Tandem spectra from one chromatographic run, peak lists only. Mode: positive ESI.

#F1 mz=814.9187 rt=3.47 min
Big peaks [over 30%]:
814.920,471.331,286.137,284.124,226.154,578.309,355.163,456.209,383.195,373.168,201.121,642.389,129.101,183.109,171.076,211.070,773.431,472.326,474.214,343.123
Mid-size peaks [5 to 30%]:
213.086,246.178,578.810,314.136,438.194,258.143,411.186,628.829,189.087,274.106,428.215,172.078,439.199,147.113,229.117,342.163

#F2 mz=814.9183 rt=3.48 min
Big peaks [over 30%]:
286.139,226.154,814.923,471.328,773.433,456.202,578.309,284.122,355.159,213.083,355.195,578.812,326.096,373.168,171.076,173.055,343.130,129.101,246.181,672.349,383.189,474.218,642.392,183.112
Mid-size peaks [5 to 30%]:
325.224,361.135,356.167,298.097,287.138,438.194,201.122,654.837,274.104,227.155,411.183,156.009

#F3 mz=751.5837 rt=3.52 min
Big peaks [over 30%]:
187.142,215.137,129.102
Mid-size peaks [5 to 30%]:
110.072,226.155,212.103,244.167,301.185,448.259,280.106,102.055,721.388,195.084,298.137,245.071,640.268,268.120,327.175,231.091,331.147,512.248,302.188,147.110,229.124,155.076,203.102,346.100,514.266,748.395,298.174,173.131,599.809,85.023,265.183,711.286,313.208

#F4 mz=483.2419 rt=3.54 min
Big peaks [over 30%]:
481.260,129.100,120.079,110.071,217.077
Mid-size peaks [5 to 30%]:
156.077,186.125,113.072,130.049,155.084,268.137,245.071,260.191,396.261,157.102,182.059,197.127,317.215,167.117,257.121,139.088,167.078,136.078,294.110,285.167,159.092,166.082,414.274,181.057,270.112,173.089,244.174,195.080,214.133,254.146,381.651

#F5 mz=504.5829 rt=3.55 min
Big peaks [over 30%]:
129.102
Mid-size peaks [5 to 30%]:
245.074,102.055,219.079,217.079,189.126,136.075,104.052,258.108,230.152,247.076,155.078,286.142,240.131,188.069,301.187,233.093,396.225,157.132,141.064,310.171,376.117,175.119,208.107,199.071,110.068,169.095,270.101,130.102,269.113,251.122,127.086,226.117,130.084,220.086,434.220

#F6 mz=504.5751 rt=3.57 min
Big peaks [over 30%]:
129.099,219.075,114.052,181.056
Mid-size peaks [5 to 30%]:
136.073,227.061,171.071,424.211,230.143,217.078,199.066,104.050,102.052,250.115,197.160,245.071,310.170,247.068,173.088,147.108,139.082,261.085,376.108,130.084,226.116,220.080,172.077,467.174,425.210,243.132,110.068,216.093,158.075,214.187,233.090,209.088

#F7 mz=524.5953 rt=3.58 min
Big peaks [over 30%]:
129.099,201.119,120.077,136.069,213.081,110.070,156.006,235.103,111.087,226.150,246.175,171.106,215.132,471.316
Mid-size peaks [5 to 30%]:
227.100,383.190,147.109,187.141,209.084,240.127,497.230,216.132,258.119,286.134,303.109,156.074,152.054,353.208,157.090,167.076,239.140,244.130,112.083,174.089,174.950,478.260

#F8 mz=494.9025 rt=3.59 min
Big peaks [over 30%]:
141.096,129.096,110.066,201.113,120.076,308.162,173.086,130.098,169.089
Mid-size peaks [5 to 30%]:
237.124,445.193,200.132,240.123,147.107,373.180,409.200,226.110,209.091,138.061,244.118,298.128,159.082,176.096,278.109,187.094,173.121,197.119,323.157,187.065,199.097,296.119,463.252,175.109,488.244,237.089,203.091

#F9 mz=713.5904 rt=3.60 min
Big peaks [over 30%]:
129.096,226.109,244.117
Mid-size peaks [5 to 30%]:
213.077,240.122,185.085,183.140,313.170,106.045,209.082,130.099,215.129,230.104,217.074,129.060,216.125,222.114,258.133,344.114,243.124,241.125,102.050,136.069,258.098,120.075,187.063,212.093,195.106,585.224,227.095,139.080,167.074,442.213,163.080,373.153,198.115

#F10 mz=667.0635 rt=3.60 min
Big peaks [over 30%]:
316.099,227.056,129.097,189.079,245.065,187.063,258.097,387.133,143.112,159.069
Mid-size peaks [5 to 30%]:
217.072,215.093,622.003,199.061,228.058,286.090,288.107,144.058,304.103,171.105,247.118,240.124,171.069,148.055,112.034,201.113,157.055,551.305,298.094,187.098,270.095,373.122,130.044,143.073,357.196,286.125

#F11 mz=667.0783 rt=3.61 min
Big peaks [over 30%]:
227.060,316.106,129.099,245.071,159.072,288.110,258.102
Mid-size peaks [5 to 30%]:
187.065,143.114,144.062,189.082,217.075,286.097,215.097,112.036,240.129,622.013,148.055,298.095,369.132,187.103,199.067,171.109,387.145,258.137,215.137,171.073,268.085,169.094,102.052,110.068,247.122,228.065,130.045,373.126,216.127

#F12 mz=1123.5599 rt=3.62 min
Big peaks [over 30%]:
129.099,244.121,226.110,240.131
Mid-size peaks [5 to 30%]:
1123.561,387.184,594.795,533.250,147.110,337.138,156.004,404.196,405.199,227.121,183.142,245.125,185.086,482.193,876.403,245.069,344.119,213.100,216.126,373.165,501.211,987.159,152.054,227.059,1054.871,415.223,1034.831,871.774,1095.917,126.943,178.135,356.154

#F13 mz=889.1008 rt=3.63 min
Big peaks [over 30%]:
316.107,387.141,227.061,288.111
Mid-size peaks [5 to 30%]:
486.202,245.072,388.142,129.101,217.077,317.111,204.083,369.132,502.165,737.316,745.295,337.152,242.145,872.607,313.175,487.218,316.143,187.068,373.123,304.107,423.037,495.917,226.163,412.150,419.214,484.163,557.247,226.116,837.093,229.144,485.166,845.285

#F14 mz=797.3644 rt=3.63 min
Big peaks [over 30%]:
129.099,242.144,131.114,225.115,226.112
Mid-size peaks [5 to 30%]:
631.300,183.144,213.081,313.180,303.169,339.193,754.351,214.150,533.238,156.003,285.017,101.070,544.185,594.797,211.140,183.072,595.304,258.136,208.096,431.134,130.102,200.097,228.167,136.071,201.079,442.221,792.029,432.206,646.321,215.135,308.154

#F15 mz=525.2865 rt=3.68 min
Big peaks [over 30%]:
525.285
Mid-size peaks [5 to 30%]:
110.070,129.100,136.071,169.133,120.080
Small peaks [up to 5%]:
159.090,112.089,195.113,157.105,115.088,171.113,362.175,217.081,147.075,158.088,254.120,152.056,213.157,127.088,203.145,249.163,186.080,226.154,186.122,213.084,141.064,183.147,213.116,267.108,255.148,310.137,263.142,201.120,364.134,427.228

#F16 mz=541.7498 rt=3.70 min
Big peaks [over 30%]:
110.071,209.103,129.102,159.113,538.229,136.074,223.105
Mid-size peaks [5 to 30%]:
467.184,212.103,185.093,390.176,238.116,143.119,148.041,245.075,102.054,195.109,330.129,253.167,226.120,251.099,173.091,203.097,171.110,395.190,143.048,500.262,138.062,166.062,200.136,270.143,193.098,209.128,157.130,501.236,104.052

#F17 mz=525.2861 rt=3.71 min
Big peaks [over 30%]:
525.284,129.101
Mid-size peaks [5 to 30%]:
136.072,110.069,120.078,274.126,213.082,227.105,147.108,202.090,340.152,231.092,183.150,215.139,141.063,201.119,257.199,172.111,259.086,130.062,143.044,230.109,175.115,197.131,213.123,122.069,71.939,327.159,346.135,415.795,226.113,171.084,192.119,333.171,490.207,222.820

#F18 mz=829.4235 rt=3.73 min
Big peaks [over 30%]:
216.096,129.102,228.168,175.120
Mid-size peaks [5 to 30%]:
315.165,159.090,244.126,757.400,199.068,213.087,217.094,652.325,259.096,172.070,227.067,188.105,829.417,218.104,226.119,230.112,270.145,286.106,387.159,660.870,197.126,788.073,169.095,514.309,441.244,129.066,316.112,209.100,324.149,298.136,488.279,550.307

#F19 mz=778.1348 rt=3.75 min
Big peaks [over 30%]:
316.113,227.065,387.149,245.076,288.117,133.060
Mid-size peaks [5 to 30%]:
244.091,143.116,258.106,217.082,189.085,187.070,388.152,215.101,286.103,317.114,171.111,102.054,129.101,199.069,304.111,201.086,262.103,159.076,228.069,298.103,333.140,341.147,286.132,369.136,144.064,173.091
Small peaks [up to 5%]:
357.175,486.217,171.075,169.098

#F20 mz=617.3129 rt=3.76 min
Big peaks [over 30%]:
344.144,129.101,231.060,316.149,415.179,203.137
Mid-size peaks [5 to 30%]:
143.080,203.063,540.008,416.181,185.127,274.175,569.248,120.080,397.170,486.217,393.971,328.150,229.118,258.107,185.055,369.171,345.147,298.134,187.110,477.983,373.139,215.136,302.095,258.144,413.974,284.120,187.070,132.100,207.110,226.117

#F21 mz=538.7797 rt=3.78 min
Big peaks [over 30%]:
129.101
Mid-size peaks [5 to 30%]:
215.137,226.116,110.070,213.085,240.134,260.197,104.055,147.110,247.066,120.082,102.055,391.194,136.074,201.085,187.142,173.127,185.091,198.085,209.089,267.110,369.214,244.129,285.124,156.073,258.149,157.099,208.145,478.233,183.118,344.129,457.313,130.102,155.080,159.088,183.145

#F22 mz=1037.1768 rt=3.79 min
Big peaks [over 30%]:
316.113,387.147
Mid-size peaks [5 to 30%]:
245.076,227.064,486.226,244.126,317.116,288.120,186.077,204.084,833.904,259.174,358.156,540.258,482.121,693.736,202.088,414.240,205.116,775.861,371.185,344.159,822.401,489.714,746.863,110.067,161.071,231.119,389.132,812.954,1031.204,229.113,900.109,201.118,160.094,430.148

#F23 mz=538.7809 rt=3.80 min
Big peaks [over 30%]:
129.102,102.052
Mid-size peaks [5 to 30%]:
226.117,120.081,215.140,136.062,110.071,201.122,240.131,227.103,250.119,155.116,244.129,213.088,139.086,147.112,243.144,159.092,280.165,155.082,158.092,185.089,181.059,216.096,197.163,254.110,242.184,141.103,452.170,344.126,355.156,103.052,136.071,341.177,499.195,183.142

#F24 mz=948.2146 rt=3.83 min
Big peaks [over 30%]:
316.113,387.150
Mid-size peaks [5 to 30%]:
227.065,288.117,245.076,301.150,317.116,486.217,388.153,258.107,133.060,187.070,129.102,228.068,217.080,143.116,189.084,286.101
Small peaks [up to 5%]:
289.122,369.140,298.104

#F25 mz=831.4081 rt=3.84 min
Big peaks [over 30%]:
316.112,387.149,242.147,133.059,227.065,288.116,245.076,129.102
Mid-size peaks [5 to 30%]:
131.118,201.084,187.068,317.114,258.109,286.102,240.136,298.100,341.144,358.132,143.116,601.282,204.095,232.135,257.193,293.105,217.077,171.111,225.121,581.296,215.106,292.132,200.139,313.187,358.165,110.072,339.198,299.091

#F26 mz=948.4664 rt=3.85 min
Big peaks [over 30%]:
316.114,387.149,227.066
Mid-size peaks [5 to 30%]:
245.075,301.149,288.118,317.114,388.152,187.070,169.095,486.221,143.118,129.102,133.060,814.391,258.107,318.117,217.081,487.220
Small peaks [up to 5%]:
369.137,189.086,943.424,286.103,304.113,502.177,215.101,228.069,289.122,700.334

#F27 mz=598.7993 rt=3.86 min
Big peaks [over 30%]:
187.070,110.071,370.170,258.108,187.143,130.051,209.103,159.075,157.131,141.065,237.139,120.078,325.186,212.100
Mid-size peaks [5 to 30%]:
181.107,197.129,155.081,287.137,386.208,129.102,127.086,282.166,230.111,136.078,139.073,175.118,504.265,200.136,372.161,226.155,441.266,341.182,361.195,216.098,326.168,186.090

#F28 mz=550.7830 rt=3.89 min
Big peaks [over 30%]:
216.097,129.101,110.072,159.091,136.074
Mid-size peaks [5 to 30%]:
209.105,172.068,102.053,200.138,313.156,227.101,171.075,315.168,130.051,490.283,167.120,157.060,186.123,114.057,225.089,183.145,143.121,365.196,195.096,146.062,249.130,171.113,186.084,199.105,390.209,173.051,426.236,141.065,223.155,337.195,510.770

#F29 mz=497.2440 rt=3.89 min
Big peaks [over 30%]:
251.119,120.082,129.102
Mid-size peaks [5 to 30%]:
227.101,206.099,158.094,110.072,201.122,279.113,233.164,130.065,219.135,202.129,485.234,209.136,167.091,417.252,104.052,169.129,168.064,132.078,171.112,231.137,326.159,186.121,175.115,136.074,199.107,46.935,229.137,159.072,115.083,217.131,166.071,205.098,227.141

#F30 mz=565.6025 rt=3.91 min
Big peaks [over 30%]:
129.102,240.133,213.086,226.118
Mid-size peaks [5 to 30%]:
409.206,185.091,262.136,244.128,219.081,201.085,130.087,243.134,258.146,355.166,215.137,209.091,169.133,147.112,405.209,173.089,120.084,129.068,245.106,208.109,318.109,157.060,214.090,323.154,187.102,199.106,201.118,212.139,184.110,228.137,239.144,373.175

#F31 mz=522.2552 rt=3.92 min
Big peaks [over 30%]:
110.072,120.080,129.101,136.074,237.123,183.109,201.123
Mid-size peaks [5 to 30%]:
235.118,244.167,132.080,251.159,132.101,199.116,229.123,152.054,157.129,197.128,343.229,235.078,308.128,331.157,127.048,181.097,227.153,185.090,235.149,270.118,281.137,181.059,195.086,352.671,200.134,382.184,298.132,324.131,423.195

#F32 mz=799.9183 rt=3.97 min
Big peaks [over 30%]:
185.163,129.104
Mid-size peaks [5 to 30%]:
213.158,175.118,169.095,185.093,412.215,488.276,284.122,110.070,300.191,201.117,299.164,136.075,203.062,186.121,244.126,141.100,765.868,427.740,360.106,215.136,227.103,186.168,506.768,209.104,157.096,216.097,471.267,371.156,159.092,731.853,156.080,246.145,454.185,777.451

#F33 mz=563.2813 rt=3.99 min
Big peaks [over 30%]:
370.169,110.071,187.071,129.101,159.077,287.131,209.102,136.077,129.067,120.080,181.112,540.271,197.126,237.131,170.060,141.066,285.154,288.143,195.111,143.120,192.077,200.139,186.088,308.173,167.088,441.203
Mid-size peaks [5 to 30%]:
215.137,478.234,171.111,103.053,268.126,164.117,111.075,209.142,286.173,169.093

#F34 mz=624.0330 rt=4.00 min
Big peaks [over 30%]:
622.029
Mid-size peaks [5 to 30%]:
540.005,477.989

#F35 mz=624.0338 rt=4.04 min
Big peaks [over 30%]:
622.029
Mid-size peaks [5 to 30%]:
540.004
Small peaks [up to 5%]:
477.987,558.016

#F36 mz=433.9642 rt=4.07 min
Big peaks [over 30%]:
136.074,110.071,120.080,235.118,166.059
Mid-size peaks [5 to 30%]:
129.101,119.049,130.088,285.132,286.139,225.102,283.141,207.119,162.102,111.072,147.112,400.164,246.181,257.137,282.116,217.135,137.077,195.092,167.115,236.113,159.089,238.124,122.067,216.117,167.086,91.054,146.059,156.075,163.109,382.183,369.177

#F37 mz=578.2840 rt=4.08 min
Big peaks [over 30%]:
136.076,110.071,129.100,235.114,130.085,283.141,152.057,141.100,227.099,207.122,120.080
Mid-size peaks [5 to 30%]:
199.108,201.084,185.092,264.135,326.170,241.088,395.182,130.064,382.148,418.206,228.135,245.073,268.168,494.273,572.303,152.142,497.204,226.154,187.111,183.145,142.039,530.256,121.080,314.127,271.140

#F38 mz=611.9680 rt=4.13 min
Big peaks [over 30%]:
237.122,235.118
Mid-size peaks [5 to 30%]:
110.071,265.117,136.075,120.080,238.125,166.059,207.122,147.112,589.329,129.102,400.158,193.095,130.086,192.101,246.180,257.138,285.132,174.091,382.185,162.100,497.212
Small peaks [up to 5%]:
101.070,363.698,266.119,382.150,236.120

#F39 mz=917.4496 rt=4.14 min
Big peaks [over 30%]:
917.446,237.121,265.117,235.118,711.856,712.362,712.861
Mid-size peaks [5 to 30%]:
166.060,207.123,663.823,120.080,663.330,129.101,785.386,246.177,589.330,526.748,646.289,110.070,236.115,795.866,357.214,238.126,266.123,217.133,498.215,786.398,795.360,412.183,225.091,765.369,590.330,589.768,247.191,382.187,662.792

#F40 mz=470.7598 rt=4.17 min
Big peaks [over 30%]:
120.080,233.164,446.260
Mid-size peaks [5 to 30%]:
248.159,207.111,147.112,129.100,171.112,121.085,349.206,282.144,359.193,181.097,447.258,199.106,103.053,230.150,110.070,264.135,428.248,208.118,130.086,234.167,213.087,217.097,331.196,235.108,237.124,249.165,217.129,330.184,136.074
Small peaks [up to 5%]:
261.160,302.149,448.266,172.110

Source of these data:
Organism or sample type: Homo sapiens
Mass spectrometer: maXis
Preparation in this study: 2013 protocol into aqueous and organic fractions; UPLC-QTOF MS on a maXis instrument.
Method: aqueous extract, maXis
Material: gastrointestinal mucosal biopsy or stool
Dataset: Human dataset
